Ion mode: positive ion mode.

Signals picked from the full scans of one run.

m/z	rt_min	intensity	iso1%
610.616	15.80	5.4e1	-
397.221	15.80	5.2e1	-
650.658	15.80	5.2e1	-
567.561	15.80	5.0e1	-
581.581	15.80	5.0e1	-
539.538	15.80	4.9e1	-
549.524	15.80	3.5e1	-
555.574	15.80	3.3e1	-
586.530	15.80	2.9e1	-
142.992	15.80	2.2e1	-
534.505	15.81	4.7e1	-
642.593	15.81	4.3e1	-
507.278	15.81	4.1e1	-
384.358	15.81	4.1e1	-
553.551	15.81	3.9e1	-
339.348	15.81	3.7e1	-
512.516	15.81	3.7e1	-
704.710	15.81	2.9e1	-
110.019	15.81	2.1e1	-
686.656	15.82	3.2e1	-
684.633	15.82	2.5e1	-
470.474	15.82	2.0e1	-
445.328	15.82	1.7e1	-
500.528	15.82	1.6e1	-
542.452	15.82	1.4e1	-
648.638	15.83	5.3e1	-
563.536	15.83	4.4e1	-
631.603	15.83	3.5e1	-
589.552	15.83	3.1e1	-
182.192	15.83	3.0e1	-
495.472	15.83	1.9e1	-
444.456	15.83	1.1e1	-
595.610	15.84	4.1e1	-
690.693	15.84	3.6e1	-
553.543	15.84	3.3e1	-
600.536	15.84	3.3e1	-
546.508	15.84	3.1e1	-
621.607	15.85	3.5e1	-
666.699	15.85	3.4e1	-
665.658	15.85	3.1e1	-
712.665	15.85	3.0e1	-
537.505	15.85	2.8e1	-
560.520	15.86	4.1e1	-
660.656	15.86	4.1e1	-
623.637	15.86	3.7e1	-
617.589	15.86	3.1e1	-
640.589	15.86	2.9e1	-
103.958	15.86	2.2e1	-
544.495	15.86	1.8e1	-
607.589	15.87	4.4e1	-
508.490	15.87	3.3e1	-
573.528	15.87	2.0e1	-
646.633	15.88	5.4e1	-
650.664	15.88	4.9e1	-
520.491	15.88	3.8e1	-
245.883	15.88	3.5e1	-
569.593	15.88	2.8e1	-
530.484	15.88	2.4e1	-
579.569	15.89	4.7e1	-
146.986	15.89	4.1e1	-
469.461	15.89	1.6e1	-
494.824	15.89	1.0e1	-
595.598	15.90	4.7e1	-
549.520	15.90	2.7e1	-
506.491	15.90	2.6e1	-
112.518	15.91	4.5e1	-
512.524	15.91	3.8e1	-
339.343	15.91	2.7e1	-
165.991	15.91	2.6e1	-
521.490	15.91	2.5e1	-
401.292	15.91	2.4e1	-
532.484	15.91	2.2e1	-
927.246	15.91	2.1e1	-
630.599	15.91	5.1e1	-
574.527	15.91	4.4e1	-
553.556	15.91	4.2e1	-
284.912	15.91	2.9e1	-
482.483	15.91	2.4e1	-
716.680	15.91	2.2e1	-
514.546	15.91	2.1e1	-
671.620	15.91	1.9e1	-
544.485	15.91	1.9e1	-
470.482	15.91	1.5e1	-
708.643	15.91	1.4e1	-
715.658	15.91	1.3e1	-
583.472	15.91	8.1e0	-
534.509	15.92	4.1e1	-
617.583	15.92	4.1e1	-
586.533	15.92	3.5e1	-
619.612	15.92	3.0e1	-
698.648	15.92	2.2e1	-
688.676	15.93	3.4e1	-
645.602	15.93	3.0e1	-
384.351	15.93	2.5e1	-
535.510	15.93	2.5e1	-
413.275	15.93	2.1e1	-
575.412	15.93	1.3e1	-
560.531	15.94	4.4e1	-
546.517	15.94	3.6e1	-
539.546	15.94	2.8e1	-
182.192	15.94	2.7e1	-
525.526	15.94	2.4e1	-
500.526	15.94	2.1e1	-
710.673	15.94	1.9e1	-
581.591	15.95	4.8e1	-
660.637	15.95	4.6e1	-
678.696	15.95	3.9e1	-
633.622	15.95	3.5e1	-
537.530	15.95	3.5e1	-
561.519	15.95	2.9e1	-
142.991	15.95	2.9e1	-
663.665	15.95	2.3e1	-
927.237	15.95	1.7e1	-
445.322	15.95	1.5e1	-
650.652	15.96	5.5e1	-
647.633	15.96	3.1e1	-
575.540	15.96	3.1e1	-
186.985	15.96	2.9e1	-
589.547	15.96	2.6e1	-
570.592	15.96	2.1e1	-
641.573	15.96	2.1e1	-
140.996	15.97	5.1e1	-
565.557	15.97	4.9e1	-
496.484	15.97	3.4e1	-
656.622	15.97	3.2e1	-
223.990	15.97	3.1e1	-
597.621	15.97	2.9e1	-
696.649	15.97	1.8e1	-
715.698	15.97	1.4e1	-
508.497	15.97	3.7e1	-
470.471	15.97	1.8e1	-
136.020	15.97	1.5e1	-
531.448	15.97	1.1e1	-
666.682	15.98	3.4e1	-
677.688	15.98	2.5e1	-
542.467	15.98	1.5e1	-
707.726	15.98	1.5e1	-
754.710	15.98	1.2e1	-
588.558	15.99	4.8e1	-
539.539	15.99	4.8e1	-
548.531	15.99	4.7e1	-
579.570	15.99	4.3e1	-
673.651	15.99	2.5e1	-
484.483	15.99	2.3e1	-
105.957	15.99	1.4e1	-
581.576	16.00	5.2e1	-
644.615	16.00	4.6e1	-
621.606	16.00	4.0e1	-
628.582	16.00	3.8e1	-
494.482	16.00	2.4e1	-
480.460	16.00	1.9e1	-
136.024	16.00	1.7e1	-
149.027	16.00	1.3e1	-
731.742	16.00	1.0e1	-
560.518	16.01	4.3e1	-
541.560	16.01	2.3e1	-
545.473	16.01	2.2e1	-
715.192	16.01	1.6e1	-
504.451	16.01	1.6e1	-
733.531	16.01	8.1e0	-
602.575	16.02	5.4e1	-
512.517	16.02	5.1e1	-
593.593	16.02	4.7e1	-
660.647	16.02	4.1e1	-
704.709	16.02	2.9e1	-
484.396	16.02	1.8e1	-
313.249	16.02	4.0e1	-
182.967	16.02	3.7e1	-
103.960	16.02	2.6e1	-
527.539	16.02	2.1e1	-
633.608	16.03	4.0e1	-
498.506	16.03	3.1e1	-
571.504	16.03	2.0e1	-
641.705	16.03	7.1e0	-
534.514	16.04	4.8e1	-
686.659	16.04	3.6e1	59
547.505	16.04	3.2e1	-
556.599	16.04	2.6e1	-
629.591	16.04	2.2e1	-
517.447	16.04	1.0e1	-
644.605	16.05	4.8e1	-
146.981	16.05	3.9e1	-
581.591	16.05	3.9e1	-
661.656	16.05	3.0e1	-
535.497	16.05	2.8e1	-
570.597	16.05	2.5e1	-
401.290	16.05	2.4e1	-
102.084	16.05	1.8e1	-
440.357	16.05	1.3e1	-
524.516	16.06	4.7e1	-
577.542	16.06	3.8e1	-
692.720	16.06	3.7e1	-
182.190	16.06	3.3e1	-
357.265	16.06	2.6e1	-
555.576	16.06	2.5e1	-
496.494	16.06	2.3e1	-
102.129	16.06	1.7e1	-
720.752	16.06	1.7e1	-
101.510	16.06	1.4e1	-
616.591	16.07	5.2e1	-
567.565	16.07	3.9e1	-
603.568	16.07	3.5e1	-
586.529	16.07	3.3e1	-
704.696	16.07	2.8e1	-
545.470	16.07	1.8e1	-
624.636	16.08	5.5e1	-
659.651	16.08	2.4e1	-
712.672	16.08	2.2e1	-
115.962	16.08	1.3e1	-
244.880	16.08	8.1e0	-
642.599	16.08	3.3e1	-
645.622	16.08	3.1e1	-
496.482	16.08	2.7e1	-
535.516	16.08	2.2e1	-
528.538	16.08	2.0e1	-
499.499	16.08	1.3e1	-
551.536	16.09	3.9e1	-
508.488	16.09	3.5e1	-
589.553	16.09	3.0e1	-
494.473	16.09	2.3e1	-
371.291	16.09	1.7e1	-
585.381	16.09	1.0e1	-
711.628	16.09	9.3e0	-
520.480	16.10	3.2e1	-
677.688	16.10	2.5e1	-
705.712	16.10	1.6e1	-
784.765	16.10	1.3e1	-
702.530	16.10	1.2e1	-
605.586	16.11	5.0e1	-
560.507	16.11	4.4e1	-
686.642	16.11	4.4e1	-
700.669	16.11	3.9e1	-
694.707	16.11	3.6e1	-
572.513	16.11	2.9e1	-
484.397	16.11	2.3e1	-
579.578	16.12	5.4e1	-
630.596	16.12	5.2e1	-
567.577	16.12	5.0e1	-
406.339	16.12	4.4e1	-
141.986	16.12	3.2e1	-
515.422	16.12	1.8e1	-
284.919	16.12	1.7e1	-
341.269	16.12	1.7e1	-
610.620	16.13	5.5e1	-
645.599	16.13	3.8e1	-
245.884	16.13	2.1e1	-
445.322	16.13	1.8e1	-
715.201	16.13	1.6e1	-
468.456	16.13	1.6e1	-
543.481	16.13	1.2e1	-
603.552	16.13	4.5e1	-
413.278	16.13	2.6e1	-
682.646	16.13	2.6e1	-
670.633	16.13	2.5e1	-
103.957	16.13	2.4e1	-
485.378	16.13	1.3e1	-
481.463	16.13	9.1e0	-
536.516	16.14	5.1e1	-
579.564	16.14	4.9e1	-
591.568	16.14	4.8e1	-
706.728	16.14	2.6e1	-
399.314	16.14	2.5e1	-
644.613	16.15	5.0e1	-
690.696	16.15	4.0e1	-
496.489	16.15	3.6e1	-
663.670	16.15	2.5e1	-
453.801	16.15	1.7e1	-
483.461	16.15	1.5e1	-
505.458	16.15	1.5e1	-
184.984	16.16	5.5e1	-
522.502	16.16	5.5e1	-
678.686	16.16	4.2e1	-
674.671	16.16	4.1e1	-
569.575	16.16	3.8e1	-
651.665	16.16	2.8e1	-
714.696	16.16	2.4e1	-
655.587	16.16	2.2e1	-
511.519	16.16	2.1e1	-
588.546	16.17	5.4e1	-
524.523	16.17	5.2e1	-
658.622	16.17	4.1e1	-
628.581	16.17	3.9e1	-
703.695	16.17	2.4e1	-
528.550	16.17	2.0e1	-
141.961	16.17	1.9e1	-
698.666	16.17	1.8e1	-
531.461	16.17	1.8e1	-
517.452	16.17	1.5e1	-
630.608	16.18	5.0e1	-
551.531	16.18	3.9e1	-
600.551	16.18	3.8e1	-
637.644	16.18	3.7e1	-
633.604	16.18	3.2e1	-
661.644	16.18	2.5e1	-
615.567	16.19	3.7e1	-
556.584	16.19	3.5e1	-
521.496	16.19	2.5e1	-
310.317	16.19	2.4e1	-
495.471	16.19	2.0e1	-
339.346	16.19	1.8e1	-
583.482	16.19	1.3e1	-
713.690	16.19	1.1e1	-
664.680	16.19	4.9e1	-
143.960	16.19	4.7e1	-
565.548	16.19	4.0e1	-
688.679	16.19	3.6e1	-
583.600	16.19	3.5e1	-
525.521	16.19	3.3e1	-
586.529	16.19	3.3e1	-
385.295	16.19	2.5e1	-
511.509	16.19	2.2e1	-
597.508	16.19	1.7e1	-
734.756	16.19	1.7e1	-
461.378	16.19	9.1e0	-
660.645	16.20	4.9e1	-
581.580	16.20	4.6e1	-
676.684	16.20	4.4e1	-
553.559	16.20	3.4e1	-
927.252	16.20	1.4e1	-
543.576	16.20	1.2e1	-
171.151	16.20	1.1e1	-
527.422	16.20	1.0e1	-
567.582	16.21	5.2e1	-
510.511	16.21	4.2e1	46
690.686	16.21	3.9e1	-
656.611	16.21	3.2e1	-
140.997	16.21	3.0e1	-
561.524	16.21	2.6e1	-
597.614	16.21	2.5e1	-
679.690	16.21	2.5e1	-
559.496	16.21	2.4e1	-
112.516	16.21	2.0e1	-
245.887	16.21	1.7e1	-
742.709	16.21	1.6e1	-
660.634	16.22	4.8e1	-
522.510	16.22	4.5e1	-
623.622	16.22	4.1e1	-
601.549	16.22	3.3e1	-
523.505	16.22	2.6e1	-
528.403	16.22	1.5e1	-
621.607	16.23	4.3e1	-
625.652	16.23	2.7e1	-
696.645	16.23	2.3e1	-
480.452	16.23	2.2e1	-
443.342	16.23	2.2e1	-
486.508	16.23	1.7e1	-
650.652	16.24	5.5e1	-
674.657	16.24	4.8e1	-
603.566	16.24	4.3e1	-
535.511	16.24	2.7e1	-
182.966	16.24	2.6e1	-
628.591	16.24	4.3e1	-
672.646	16.24	4.3e1	-
617.578	16.24	3.8e1	-
631.589	16.24	3.7e1	-
512.532	16.24	3.2e1	-
555.564	16.24	2.9e1	-
577.558	16.25	3.7e1	-
498.512	16.25	3.0e1	-
546.492	16.25	3.0e1	-
627.576	16.25	2.8e1	-
112.519	16.25	1.7e1	-
701.664	16.25	1.6e1	-
498.498	16.26	2.7e1	-
599.523	16.26	2.6e1	-
478.446	16.26	1.3e1	-
633.154	16.27	5.0e1	-
676.674	16.27	4.9e1	-
539.535	16.27	3.9e1	-
103.959	16.27	3.4e1	-
575.527	16.27	3.0e1	-
452.412	16.27	2.3e1	-
399.318	16.27	2.1e1	-
102.084	16.27	1.8e1	-
434.329	16.27	1.7e1	-
688.684	16.28	3.8e1	-
313.237	16.28	2.7e1	-
186.981	16.28	2.4e1	-
445.317	16.28	2.1e1	-
547.485	16.28	1.6e1	-
624.636	16.29	5.3e1	-
143.962	16.29	4.9e1	-
579.572	16.29	4.4e1	-
406.342	16.29	4.4e1	-
511.503	16.29	2.4e1	-
734.704	16.29	1.9e1	-
707.696	16.29	1.7e1	-
142.992	16.29	1.5e1	-
751.519	16.29	1.5e1	-
631.606	16.30	3.8e1	-
617.592	16.30	3.6e1	-
401.288	16.30	3.4e1	-
684.640	16.30	3.0e1	-
273.166	16.30	2.2e1	-
384.354	16.30	2.1e1	-
339.354	16.30	1.8e1	-
602.565	16.30	5.4e1	-
658.614	16.30	4.5e1	-
357.264	16.30	3.5e1	-
669.614	16.30	2.9e1	-
